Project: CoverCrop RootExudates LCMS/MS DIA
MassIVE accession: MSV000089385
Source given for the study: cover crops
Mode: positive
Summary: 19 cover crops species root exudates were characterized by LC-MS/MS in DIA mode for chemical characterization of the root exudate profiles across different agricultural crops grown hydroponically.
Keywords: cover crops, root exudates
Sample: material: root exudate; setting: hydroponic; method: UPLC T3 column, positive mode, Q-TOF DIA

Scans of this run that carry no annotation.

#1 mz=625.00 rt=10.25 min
# >50%
371.163 463.302 507.329 551.355
# 15-50%
279.094 365.146 388.393 467.205 508.333 595.381

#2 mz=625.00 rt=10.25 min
# >50%
371.163 507.329 551.355 595.381
# 15-50%
279.094 365.146 463.302 467.205 508.333 552.358

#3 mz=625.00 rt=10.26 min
# >50%
371.163 507.329 551.355 595.381
# 15-50%
365.145 463.302 467.204 508.333 552.358 596.385

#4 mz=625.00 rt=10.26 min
# >50%
371.163 507.329 551.356 595.381
# 15-50%
365.146 463.302 467.206 508.333 552.359 596.385

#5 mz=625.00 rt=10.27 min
# >50%
371.163 507.330 551.356 595.381
# 15-50%
201.046 279.094 365.146 467.205 552.358 596.385

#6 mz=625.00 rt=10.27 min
# >50%
371.163 507.329 551.356 595.382
# 15-50%
279.094 327.230 365.146 467.206 552.359 596.385

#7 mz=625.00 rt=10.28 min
# >50%
371.163 551.355 595.381
# 15-50%
201.047 279.093 365.146 467.205 507.329 552.359 596.385

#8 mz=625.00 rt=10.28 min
# >50%
371.163 551.355 595.381
# 15-50%
201.047 365.146 372.166 467.204 507.327 527.261 596.385

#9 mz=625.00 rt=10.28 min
# >50%
371.163 595.381
# 15-50%
133.087 279.094 365.146 372.167 507.329 527.261 551.355 596.384

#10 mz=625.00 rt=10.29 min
# >50%
371.163 595.381
# 15-50%
201.047 279.094 365.145 372.166 507.325 527.261 551.353 596.384

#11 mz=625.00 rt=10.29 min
# >50%
371.163 595.381
# 15-50%
133.087 201.047 365.146 372.167 507.325 527.262 551.354 596.384

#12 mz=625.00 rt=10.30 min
# >50%
371.163
# 15-50%
201.046 279.094 340.394 365.146 372.166 487.232 507.322 551.351 595.381

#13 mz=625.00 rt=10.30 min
# >50%
340.394 371.163
# 15-50%
201.047 279.094 365.146 372.166 487.231 507.318 551.350 595.380

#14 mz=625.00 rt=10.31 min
# >50%
340.394 371.163
# 15-50%
201.047 279.095 365.145 372.167 385.292 487.231 551.348 595.379

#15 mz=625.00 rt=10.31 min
# >50%
340.394 371.163
# 15-50%
98.984 279.094 341.397 365.146 385.292 487.231 551.351 595.377

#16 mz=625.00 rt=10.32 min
# >50%
340.394 371.163
# 15-50%
98.984 341.397 365.146 367.198 385.292 487.231 551.343 595.377

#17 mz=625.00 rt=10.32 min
# >50%
98.984 340.394 371.163 487.232
# 15-50%
80.974 279.094 341.398 365.146 367.199 385.292

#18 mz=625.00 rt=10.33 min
# >50%
98.984 340.394 367.199 371.163 487.232
# 15-50%
80.974 279.093 341.398 345.217 385.292

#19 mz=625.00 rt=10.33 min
# >50%
98.984 340.394 367.199 487.232
# 15-50%
80.974 279.095 345.217 371.163 385.293
# 4-15%
201.047

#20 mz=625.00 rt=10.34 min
# >50%
98.984 367.199 487.232
# 15-50%
80.974 340.394 345.217 371.163 385.293
# 4-15%
201.047 279.094

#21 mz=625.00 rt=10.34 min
# >50%
98.984 367.199 487.232
# 15-50%
80.974 340.394 345.217 371.163 385.292
# 4-15%
279.094 438.287

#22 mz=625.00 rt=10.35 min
# >50%
98.984 367.199 487.232
# 15-50%
80.974 340.394 345.217 371.162 385.293
# 4-15%
279.093 438.288

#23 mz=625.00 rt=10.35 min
# >50%
98.984 367.199
# 15-50%
80.974 340.394 345.217 371.163 385.293 438.287 487.232
# 4-15%
479.263

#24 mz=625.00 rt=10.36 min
# >50%
98.984 367.199
# 15-50%
80.974 340.394 345.217 371.163 385.293 438.288 479.263 487.231

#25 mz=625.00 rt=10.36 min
# >50%
98.984 367.199
# 15-50%
80.974 345.217 371.163 385.293 438.287 479.263 487.232
# 4-15%
279.094

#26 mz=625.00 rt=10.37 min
# >50%
98.984 367.198
# 15-50%
80.974 345.217 371.163 385.292 438.288 479.262 487.231
# 4-15%
279.093

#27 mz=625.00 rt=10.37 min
# >50%
98.984 367.199
# 15-50%
80.974 345.217 371.163 385.292 438.287 479.263 487.232
# 4-15%
279.094

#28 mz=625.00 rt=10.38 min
# >50%
98.984 367.199
# 15-50%
80.974 279.094 345.217 371.163 385.292 438.287 479.263 487.231

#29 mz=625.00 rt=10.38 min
# >50%
98.984 367.199
# 15-50%
80.974 279.094 345.217 371.163 385.292 429.319 438.288 487.232

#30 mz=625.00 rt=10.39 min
# >50%
98.984 367.199
# 15-50%
80.974 186.186 201.047 279.094 345.217 385.293 429.319 438.288

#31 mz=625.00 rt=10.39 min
# >50%
98.984 367.199
# 15-50%
80.974 186.186 201.046 279.094 345.217 385.292 429.318 438.288

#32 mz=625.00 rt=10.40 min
# >50%
98.985 367.199 429.319
# 15-50%
80.974 186.186 279.094 345.217 385.293 438.288 438.789

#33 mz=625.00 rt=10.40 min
# >50%
98.984 367.199 429.319
# 15-50%
80.974 186.186 201.047 279.094 345.217 385.293 438.287

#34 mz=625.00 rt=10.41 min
# >50%
98.984 367.199 429.319 438.288
# 15-50%
80.974 201.047 279.094 345.218 385.292 473.345

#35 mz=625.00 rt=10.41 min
# >50%
98.985 367.199 429.319
# 15-50%
80.974 201.047 279.094 345.217 385.293 438.287 473.344

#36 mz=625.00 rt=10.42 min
# >50%
98.984 367.199 429.319 438.288 473.345
# 15-50%
80.974 201.047 279.094 345.217 385.293

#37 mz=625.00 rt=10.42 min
# >50%
98.984 367.199 429.319 473.345
# 15-50%
80.974 201.047 279.094 345.216 385.292 438.287

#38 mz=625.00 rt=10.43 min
# >50%
98.984 367.199 429.319 438.288 473.345
# 15-50%
201.047 279.094 385.293 395.184 517.372

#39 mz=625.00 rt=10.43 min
# >50%
98.984 367.199 429.319 473.345
# 15-50%
279.094 309.206 385.293 395.185 438.288 517.372

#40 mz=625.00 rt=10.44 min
# >50%
98.984 367.199 429.319 473.345
# 15-50%
309.206 385.293 395.185 438.288 517.372 561.398

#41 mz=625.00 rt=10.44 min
# >50%
98.984 367.199 429.319 473.345 517.371
# 15-50%
297.240 309.206 395.185 425.215 438.287

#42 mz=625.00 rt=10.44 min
# >50%
98.984 367.199 395.184 425.215 429.319 473.345 517.371
# 15-50%
297.240 438.288 561.398

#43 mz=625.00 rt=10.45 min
# >50%
425.215
# 15-50%
98.984 297.241 365.194 367.199 395.184 429.319 473.346 517.371 561.397

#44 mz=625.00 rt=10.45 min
# >50%
425.215
# 15-50%
98.984 365.194 367.199 426.218 429.319 473.345 517.372
# 4-15%
395.184 561.397

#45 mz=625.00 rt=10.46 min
# >50%
425.215
# 15-50%
365.194 426.219 473.345
# 4-15%
98.984 367.200 395.184 429.319 517.371 561.398

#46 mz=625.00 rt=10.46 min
# >50%
425.215
# 15-50%
365.194 426.218
# 4-15%
98.984 367.198 395.184 429.319 473.345 517.371 561.397

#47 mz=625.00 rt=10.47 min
# >50%
425.215
# 15-50%
365.194 426.218
# 4-15%
98.984 367.199 429.319 455.240 473.345 517.371 561.397

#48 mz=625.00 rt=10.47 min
# >50%
425.215
# 15-50%
365.194 426.219
# 4-15%
98.984 341.267 367.199 455.241 473.345 517.371 561.397

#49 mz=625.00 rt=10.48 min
# >50%
425.215
# 15-50%
341.267 365.194 426.218
# 4-15%
98.984 367.199 455.240 473.345 517.371 561.397

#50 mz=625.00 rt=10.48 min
# >50%
425.215
# 15-50%
341.266 365.194 426.218 455.241
# 4-15%
98.984 367.199 473.345 517.371 561.396

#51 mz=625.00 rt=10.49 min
# >50%
341.267 425.215
# 15-50%
365.193 367.200 426.218 455.241 473.345 517.371 561.398
# 4-15%
605.424

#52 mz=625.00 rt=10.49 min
# >50%
341.267 425.215
# 15-50%
342.271 367.199 443.334 455.241 473.345 517.371 561.397 605.424

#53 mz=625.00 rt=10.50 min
# >50%
341.267
# 15-50%
342.270 367.199 376.319 425.215 443.334 455.240 517.371 561.397 605.422

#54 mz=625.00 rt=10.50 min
# >50%
341.267
# 15-50%
367.199 376.318 385.292 429.319 443.335 455.239 487.361 561.396 605.424

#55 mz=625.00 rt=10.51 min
# >50%
341.267 376.319 385.293
# 15-50%
279.094 403.405 429.319 443.334 455.241 487.361 561.396

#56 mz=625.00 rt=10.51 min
# >50%
385.293
# 15-50%
201.047 279.094 341.267 376.319 386.296 429.319 443.334 531.259
# 4-15%
487.361

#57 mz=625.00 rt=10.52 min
# >50%
385.292
# 15-50%
376.319 386.296 429.318 531.258
# 4-15%
279.093 341.266 355.282 443.334 487.360

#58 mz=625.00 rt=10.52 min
# >50%
385.293
# 15-50%
376.319 386.297 429.319
# 4-15%
98.961 98.985 355.282 443.335 487.361 531.259

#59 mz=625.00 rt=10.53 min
# >50%
385.292
# 15-50%
376.318 386.296 429.318 531.257
# 4-15%
201.047 355.282 430.322 443.334 487.361

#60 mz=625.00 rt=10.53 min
# >50%
385.292 429.318
# 15-50%
376.318 386.295 531.258
# 4-15%
355.282 430.322 443.334 487.360 531.385
